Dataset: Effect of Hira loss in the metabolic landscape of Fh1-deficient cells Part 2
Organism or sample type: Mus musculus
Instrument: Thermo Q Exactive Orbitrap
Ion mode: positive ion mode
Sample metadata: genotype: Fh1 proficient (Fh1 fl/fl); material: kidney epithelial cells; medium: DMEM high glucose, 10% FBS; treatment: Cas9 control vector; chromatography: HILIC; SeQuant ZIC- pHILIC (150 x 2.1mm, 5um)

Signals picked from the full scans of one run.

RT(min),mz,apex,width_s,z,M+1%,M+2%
1.68,100.022,3.3e5,8,-,-,-
1.68,184.097,3.1e5,10,-,-,-
1.68,157.097,2.2e5,21,-,-,-
1.68,138.091,2.0e5,13,-,-,-
1.68,156.081,1.9e5,11,-,-,-
1.68,126.091,1.6e5,14,-,-,-
1.68,495.351,1.1e5,25,-,-,-
1.70,212.087,7.7e5,30,-,-,-
1.70,160.097,3.1e5,24,-,-,-
1.70,196.080,3.0e5,29,-,-,-
1.70,186.124,2.9e5,23,-,-,-
1.70,112.087,1.8e5,23,-,-,-
1.70,127.087,1.6e5,23,-,-,-
1.70,88.112,1.6e5,33,-,-,-
1.70,185.093,1.3e5,6,-,-,-
1.70,124.076,1.2e5,11,-,-,-
1.70,187.108,1.1e5,15,-,-,-
1.72,90.091,3.0e5,29,-,-,-
1.72,95.060,2.6e5,41,-,-,-
1.72,453.188,2.5e5,9,-,-,-
1.72,246.243,2.4e5,24,-,-,-
1.72,511.377,2.3e5,23,-,-,-
1.72,193.095,1.9e5,13,-,-,-
1.72,171.120,1.3e5,10,-,-,-
1.72,272.258,1.3e5,25,-,-,-
1.72,150.112,1.2e5,24,-,-,-
1.72,130.159,1.1e5,54,-,-,-
1.72,147.080,1.1e5,10,-,-,-
1.74,355.063,1.0e6,11,1,19,-
1.74,509.184,7.6e5,11,1,21,-
1.74,130.050,6.8e5,10,-,-,-
1.74,213.094,5.2e5,28,-,-,-
1.74,100.076,3.8e5,31,-,-,-
1.74,382.200,3.5e5,19,-,-,-
1.74,180.081,2.6e5,18,-,-,-
1.74,299.127,2.5e5,10,-,-,-
1.74,401.195,2.4e5,21,-,-,-
1.74,344.034,2.3e5,45,-,-,-
1.74,537.166,1.0e5,55,-,-,-
1.76,120.066,2.8e5,30,-,-,-
1.76,128.071,2.0e5,24,-,-,-
1.76,162.076,1.8e5,20,-,-,-
1.78,98.984,6.6e5,14,-,-,-
1.78,86.060,6.5e5,26,-,-,-
1.78,146.081,3.1e5,16,-,-,-
1.78,216.066,2.5e5,30,-,-,-
1.78,161.092,1.8e5,9,-,-,-
1.78,170.092,1.7e5,10,-,-,-
1.78,164.067,1.5e5,23,-,-,-
1.80,195.088,4.8e5,30,-,-,-
1.80,203.103,3.5e5,14,-,-,-
1.80,332.005,3.0e5,65,-,-,-
1.80,129.139,2.5e5,24,-,-,-
1.80,272.107,1.8e5,18,-,-,-
1.80,176.092,1.4e5,13,-,-,-
1.80,316.162,1.2e5,18,-,-,-
1.80,227.139,1.2e5,21,-,-,-
1.80,163.053,1.1e5,11,-,-,-
1.82,423.183,8.3e5,28,-,-,-
1.82,250.051,6.2e5,35,-,-,-
1.82,212.078,3.1e5,13,-,-,-
1.82,74.096,2.9e5,54,-,-,-
1.82,212.109,2.6e5,24,-,-,-
1.82,212.180,2.2e5,20,-,-,-
1.82,167.093,1.7e5,9,-,-,-
1.82,212.131,1.2e5,9,-,-,-
1.82,212.033,1.2e5,30,-,-,-
1.82,168.069,1.1e5,26,-,-,-
1.84,88.076,6.2e5,79,-,-,-
1.84,326.378,5.1e5,26,1,23,-
1.84,656.252,2.8e5,29,-,-,-
1.84,100.112,2.5e5,50,-,-,-
1.84,212.064,2.2e5,19,-,-,-
1.84,212.177,1.8e5,14,-,-,-
1.84,212.008,1.5e5,15,-,-,-
1.84,139.050,1.1e5,24,-,-,-
1.84,115.123,1.0e5,26,-,-,-
1.86,141.113,8.7e5,28,-,-,-
1.86,315.158,8.7e5,23,-,-,-
1.86,212.085,8.3e5,29,-,-,-
1.86,144.982,4.7e5,35,-,-,-
1.86,157.170,3.4e5,35,-,-,-
1.86,132.065,3.0e5,10,-,-,-
1.86,346.031,2.2e5,54,-,-,-
1.86,171.076,2.1e5,23,-,-,-
1.86,275.104,1.5e5,33,-,-,-
1.86,139.018,1.2e5,28,-,-,-
1.89,445.165,8.8e5,28,1,21,10
1.89,203.223,2.0e5,24,-,-,-
1.89,110.060,1.9e5,23,-,-,-
1.89,123.040,1.5e5,29,-,-,-
1.89,147.076,1.0e5,9,-,-,-
1.91,261.144,4.0e5,19,-,-,-
1.91,173.128,1.6e5,19,-,-,-
1.91,327.000,1.2e5,30,-,-,-
1.91,657.256,1.1e5,11,-,-,-
1.91,262.165,1.0e5,16,-,-,-
1.93,98.984,5.9e5,11,-,-,-
1.93,253.154,4.8e5,48,-,-,-
1.93,141.066,2.9e5,18,-,-,-
1.93,305.251,2.6e5,123,-,-,-
1.93,146.980,1.8e5,38,-,-,-
1.93,128.953,1.6e5,28,-,-,-
1.93,134.027,1.1e5,10,-,-,-
1.99,209.138,1.1e5,6,-,-,-
2.01,212.105,3.3e5,10,-,-,-
2.01,358.222,1.0e5,7,-,-,-
2.03,114.055,1.8e5,28,-,-,-
2.03,219.097,1.4e5,25,-,-,-
2.07,208.133,1.4e5,41,-,-,-
2.28,347.170,2.9e5,59,1,21,-
2.28,277.199,1.1e5,39,-,-,-
2.37,276.196,4.9e5,40,-,-,-
2.41,404.236,2.9e5,84,-,-,-
2.41,361.222,1.6e5,51,-,-,-
2.45,257.149,4.4e5,88,1,14,-
2.49,329.160,1.4e5,45,-,-,-
2.49,526.431,1.2e5,39,-,-,-
2.51,400.244,1.2e6,67,-,-,-
2.51,404.187,4.0e5,168,1,26,-
2.51,332.185,2.6e5,98,-,-,-
2.51,336.180,1.1e5,21,-,-,-
2.51,208.170,1.1e5,23,-,-,-
2.53,305.159,1.7e5,42,-,-,-
2.53,251.176,1.3e5,24,-,-,-
2.53,468.389,1.0e5,28,-,-,-
2.56,383.217,6.3e5,77,1,23,-
2.56,365.207,3.2e5,36,-,-,-
2.56,82.053,2.8e5,87,-,-,-
2.56,239.149,2.3e5,21,-,-,-
2.56,477.310,1.9e5,24,-,-,-
2.56,272.258,1.9e5,18,-,-,-
2.56,350.326,1.1e5,43,-,-,-
2.56,372.232,1.1e5,28,-,-,-
2.58,394.352,1.8e5,30,-,-,-
2.58,652.411,1.3e5,23,-,-,-
2.60,151.096,1.0e6,9,-,-,-
2.60,388.254,7.7e5,26,1,21,-
2.60,136.022,4.2e5,60,-,-,-
2.60,526.293,3.8e5,8,-,-,-
2.60,125.084,3.3e5,13,-,-,-
2.60,229.141,3.3e5,5,-,-,-
2.60,300.202,2.7e5,20,-,-,-
2.60,168.123,2.7e5,8,-,-,-
2.60,151.032,2.5e5,13,-,-,-
2.60,608.385,2.5e5,24,-,-,-
2.60,528.309,1.4e5,10,-,-,-
2.60,482.405,1.4e5,49,-,-,-
2.60,273.167,1.4e5,5,-,-,-
2.60,264.124,1.4e5,40,-,-,-
2.60,546.355,1.3e5,8,-,-,-
2.60,242.284,1.1e5,11,-,-,-
2.60,452.394,1.0e5,28,-,-,-
2.62,144.982,1.2e6,10,-,-,-
2.62,313.176,9.8e5,16,1,23,-
2.62,524.371,9.6e5,10,1,28,-
2.62,432.280,9.2e5,26,1,20,-
2.62,146.980,6.1e5,9,-,-,-
2.62,502.293,5.7e5,8,-,-,-
2.62,344.228,5.3e5,19,1,19,-
2.62,288.253,4.7e5,35,-,-,-
2.62,193.134,4.3e5,11,-,-,-
2.62,564.359,4.2e5,26,1,28,-
2.62,482.324,3.7e5,9,-,-,-
2.62,438.298,3.5e5,6,-,-,-
2.62,431.198,3.4e5,30,1,28,-
2.62,480.308,3.3e5,6,-,-,-
2.62,240.170,3.1e5,10,-,-,-
2.62,401.248,2.5e5,31,-,-,-
2.62,354.285,2.4e5,28,-,-,-
2.62,74.060,2.3e5,24,-,-,-
2.62,254.150,2.1e5,5,-,-,-
2.62,438.379,1.8e5,42,-,-,-
2.62,388.197,1.6e5,11,-,-,-
2.62,544.339,1.5e5,8,-,-,-
2.62,504.308,1.2e5,8,-,-,-
2.62,370.233,1.2e5,30,-,-,-
2.62,518.322,1.2e5,6,-,-,-
2.62,570.457,1.1e5,45,-,-,-
2.64,256.165,8.8e5,8,-,-,-
2.64,476.306,8.7e5,28,-,-,-
2.64,122.096,7.9e5,6,-,-,-
2.64,482.360,7.4e5,6,-,-,-
2.64,318.300,7.2e5,5,-,-,-
2.64,343.295,6.5e5,5,-,-,-
2.64,468.308,6.5e5,5,-,-,-
2.64,520.333,6.3e5,25,1,24,-
2.64,214.253,5.1e5,6,-,-,-
2.64,316.284,4.9e5,6,-,-,-
2.64,399.213,3.7e5,4,-,-,-
2.64,288.150,3.2e5,36,-,-,-
2.64,601.335,3.1e5,6,-,-,-
2.64,477.271,2.9e5,5,-,-,-
2.64,274.274,2.6e5,5,-,-,-
2.64,299.306,2.5e5,8,-,-,-
2.64,172.133,2.1e5,20,-,-,-
2.64,268.154,2.0e5,14,-,-,-
2.64,180.102,2.0e5,10,-,-,-
2.64,623.318,2.0e5,4,-,-,-
2.64,96.044,1.9e5,6,-,-,-
2.64,86.096,1.9e5,20,-,-,-
2.64,155.118,1.8e5,6,-,-,-
2.64,246.133,1.7e5,6,-,-,-
2.64,142.123,1.6e5,15,-,-,-
2.64,156.138,1.5e5,21,-,-,-
2.64,147.055,1.4e5,13,-,-,-
2.64,380.337,1.2e5,29,-,-,-
2.64,283.175,1.1e5,21,-,-,-
2.66,509.185,1.3e6,5,1,21,-
2.66,190.090,1.1e6,4,-,-,-
2.66,284.295,1.0e6,6,-,-,-
2.66,79.021,9.8e5,117,-,-,-
2.66,215.139,9.2e5,6,-,-,-
2.66,394.189,9.2e5,4,-,-,-
2.66,226.180,8.8e5,5,-,-,-
2.66,260.185,8.1e5,4,-,-,-
2.66,203.139,7.5e5,4,-,-,-
2.66,190.053,7.4e5,4,-,-,-
2.66,306.181,7.2e5,5,-,-,-
2.66,193.108,7.2e5,4,-,-,-
2.66,261.121,6.7e5,8,-,-,-
2.66,167.086,6.5e5,4,-,-,-
2.66,219.134,6.5e5,5,-,-,-
2.66,161.092,6.0e5,4,-,-,-
2.66,127.087,5.8e5,5,-,-,-
2.66,147.076,5.6e5,4,-,-,-
2.66,242.118,5.0e5,4,-,-,-
2.66,210.079,4.8e5,4,-,-,-
2.66,101.071,4.8e5,6,-,-,-
2.66,334.295,4.4e5,5,-,-,-
2.66,247.166,3.8e5,5,-,-,-
2.66,81.045,3.7e5,50,-,-,-
2.66,262.143,3.5e5,7,-,-,-
2.66,245.149,3.5e5,4,-,-,-
2.66,280.165,3.4e5,5,-,-,-
2.66,170.117,3.4e5,5,-,-,-
2.66,232.118,3.3e5,4,-,-,-
2.66,116.071,3.2e5,7,-,-,-
2.66,187.108,3.1e5,5,-,-,-
2.66,97.040,3.1e5,13,-,-,-
2.66,223.108,3.1e5,4,-,-,-
2.66,225.123,2.9e5,5,-,-,-
2.66,186.222,2.8e5,10,-,-,-
2.66,170.129,2.7e5,4,-,-,-
2.66,124.100,2.6e5,6,-,-,-
2.66,158.154,2.5e5,103,-,-,-
2.66,202.107,2.3e5,6,-,-,-
2.66,272.185,2.3e5,8,-,-,-
2.66,183.102,2.2e5,9,-,-,-
2.66,226.107,2.2e5,6,-,-,-
2.66,210.113,2.1e5,6,-,-,-
2.66,165.113,2.1e5,10,-,-,-
2.66,302.149,2.0e5,6,-,-,-
2.66,330.202,2.0e5,6,-,-,-
2.66,294.145,1.8e5,5,-,-,-
2.66,198.112,1.7e5,8,-,-,-
2.66,240.135,1.7e5,9,-,-,-
2.66,200.128,1.5e5,11,-,-,-
2.66,112.076,1.5e5,8,-,-,-
2.66,126.091,1.4e5,14,-,-,-
2.66,186.112,1.4e5,6,-,-,-
2.66,156.102,1.4e5,8,-,-,-
2.66,244.118,1.4e5,16,-,-,-
2.66,264.143,1.3e5,9,-,-,-
2.66,155.107,1.1e5,14,-,-,-
2.68,100.022,8.9e5,5,-,-,-
2.68,168.066,7.7e5,6,-,-,-
2.68,170.091,7.4e5,7,-,-,-
2.68,218.046,7.2e5,4,-,-,-
2.68,380.256,6.1e5,5,-,-,-
2.68,299.127,5.3e5,5,-,-,-
2.68,260.160,4.7e5,9,-,-,-
2.68,140.082,4.2e5,4,-,-,-
2.68,150.055,4.1e5,5,-,-,-
2.68,250.093,3.9e5,5,-,-,-
2.68,342.202,3.3e5,39,-,-,-
2.68,157.097,2.5e5,19,-,-,-
2.68,505.221,1.9e5,4,-,-,-
2.68,139.050,1.9e5,4,-,-,-
2.70,124.076,6.9e5,4,-,-,-
2.70,98.071,5.9e5,9,-,-,-
2.70,112.087,5.9e5,5,-,-,-
2.70,118.065,2.1e5,9,-,-,-
2.70,125.071,2.0e5,11,-,-,-
2.70,89.071,1.8e5,16,-,-,-
2.70,109.076,1.7e5,32,-,-,-
2.70,106.086,1.4e5,5,-,-,-
2.70,229.061,1.2e5,9,-,-,-
2.70,402.357,1.0e5,9,-,-,-
2.72,171.078,8.3e5,5,-,-,-
2.72,95.060,2.9e5,44,-,-,-
2.72,244.154,2.2e5,6,-,-,-
2.72,99.055,2.0e5,56,-,-,-
2.72,138.055,1.6e5,9,-,-,-
2.72,198.124,1.1e5,6,-,-,-
2.74,203.103,2.9e5,8,-,-,-
2.74,266.138,2.3e5,6,-,-,-
2.74,143.081,1.4e5,10,-,-,-
2.76,98.984,5.2e5,48,-,-,-
2.76,486.281,1.3e5,41,-,-,-
2.79,114.066,7.1e5,82,-,-,-
2.81,146.165,8.2e5,25,1,12,-
2.81,309.326,2.9e5,24,1,23,-
2.81,137.046,1.8e5,8,-,-,-
2.83,233.152,2.0e5,8,-,-,-
2.83,377.145,2.0e5,14,-,-,-
2.83,212.109,1.4e5,19,-,-,-
2.83,129.139,1.3e5,16,-,-,-
2.83,173.081,1.1e5,13,-,-,-
2.87,283.103,1.4e5,11,-,-,-
2.87,369.152,1.1e5,33,-,-,-
2.89,151.061,1.9e5,8,-,-,-
2.91,148.043,3.1e5,11,-,-,-
2.93,110.065,6.7e5,6,-,-,-
2.93,98.984,5.4e5,10,-,-,-
2.93,191.111,1.1e5,44,-,-,-
2.95,157.170,2.9e5,52,-,-,-
2.95,220.086,1.3e5,10,-,-,-
2.98,184.097,5.5e5,11,-,-,-
2.98,323.181,2.8e5,10,-,-,-
2.98,480.231,1.4e5,9,-,-,-
2.98,264.082,1.2e5,10,-,-,-
2.98,88.022,1.1e5,8,-,-,-
2.98,435.177,1.0e5,14,-,-,-
3.00,134.027,1.2e6,9,-,-,-
3.00,453.187,9.6e5,14,1,24,-
3.00,461.210,7.0e5,8,1,27,-
3.00,258.074,2.4e5,10,-,-,-
3.00,390.223,1.1e5,13,-,-,-
3.02,425.214,1.2e5,39,-,-,-
3.02,163.053,1.1e5,41,-,-,-
3.04,212.106,3.4e5,46,-,-,-
3.04,221.116,2.8e5,11,-,-,-
3.04,175.108,1.3e5,13,-,-,-
3.04,177.069,1.3e5,48,-,-,-
3.04,220.082,1.1e5,10,-,-,-
3.04,255.145,1.1e5,17,-,-,-
3.08,90.055,2.0e5,16,-,-,-
3.10,268.104,6.9e5,12,1,13,-
3.10,98.984,5.2e5,14,-,-,-
3.10,132.066,4.6e5,12,-,-,-
3.10,137.046,2.7e5,10,-,-,-
3.12,281.295,4.0e5,37,-,-,-
3.12,251.077,3.8e5,10,-,-,-
3.12,182.048,1.5e5,20,-,-,-
3.12,182.056,1.4e5,9,-,-,-
3.14,114.066,1.2e6,13,-,-,-
3.14,164.092,2.0e5,15,-,-,-
3.14,200.172,1.3e5,53,-,-,-
3.17,112.051,3.8e5,11,-,-,-
3.17,162.076,3.6e5,35,-,-,-
3.19,207.113,1.1e6,14,1,12,-
3.19,315.158,4.9e5,42,-,-,-
3.19,258.108,2.2e5,13,-,-,-
3.19,409.175,1.8e5,10,-,-,-
3.21,171.076,7.6e5,15,1,7,-
3.21,86.060,6.6e5,47,-,-,-
3.21,138.066,2.5e5,47,-,-,-
3.21,176.092,1.9e5,16,-,-,-
3.21,197.128,1.6e5,14,-,-,-
3.21,128.071,1.6e5,47,-,-,-
3.21,180.077,1.2e5,13,-,-,-
3.23,246.144,1.3e5,16,-,-,-
3.23,205.118,1.1e5,16,-,-,-
3.25,158.081,2.6e5,44,-,-,-
3.25,136.056,1.8e5,10,-,-,-
3.25,192.087,1.3e5,10,-,-,-
3.25,136.066,1.2e5,13,-,-,-
3.27,146.081,6.9e5,14,-,-,-
3.27,126.066,1.8e5,14,-,-,-
3.29,173.128,1.2e6,18,1,9,-
3.29,347.149,7.0e5,9,1,12,-
3.29,215.139,5.4e5,11,1,15,-
3.29,137.059,4.3e5,10,-,-,-
3.29,114.055,3.8e5,14,-,-,-
3.29,177.088,1.2e5,9,-,-,-
3.29,177.054,1.1e5,49,-,-,-
3.31,230.175,1.1e5,9,-,-,-
3.33,114.091,1.1e6,39,-,-,-
3.33,115.069,7.5e5,5,-,-,-
3.33,98.984,5.5e5,14,-,-,-
3.33,96.044,1.5e5,8,-,-,-
3.33,138.055,1.4e5,13,-,-,-
3.33,447.160,1.1e5,23,-,-,-
3.36,114.055,5.0e5,4,-,-,-
3.36,114.061,2.4e5,10,-,-,-
3.36,212.064,1.1e5,27,-,-,-
3.38,241.154,9.2e5,123,1,14,-
3.42,114.062,5.0e5,9,-,-,-
3.42,114.032,2.1e5,8,-,-,-
3.44,141.066,1.1e6,6,1,10,-
3.44,496.276,1.6e5,13,-,-,-
3.44,115.087,1.3e5,10,-,-,-
3.44,516.291,1.2e5,6,-,-,-
3.44,155.093,1.1e5,9,-,-,-
3.46,136.076,8.5e5,39,-,-,-
3.46,136.048,7.2e5,10,-,-,-
3.46,146.118,1.6e5,14,-,-,-
3.46,347.136,1.3e5,10,-,-,-
3.46,366.152,1.2e5,5,-,-,-
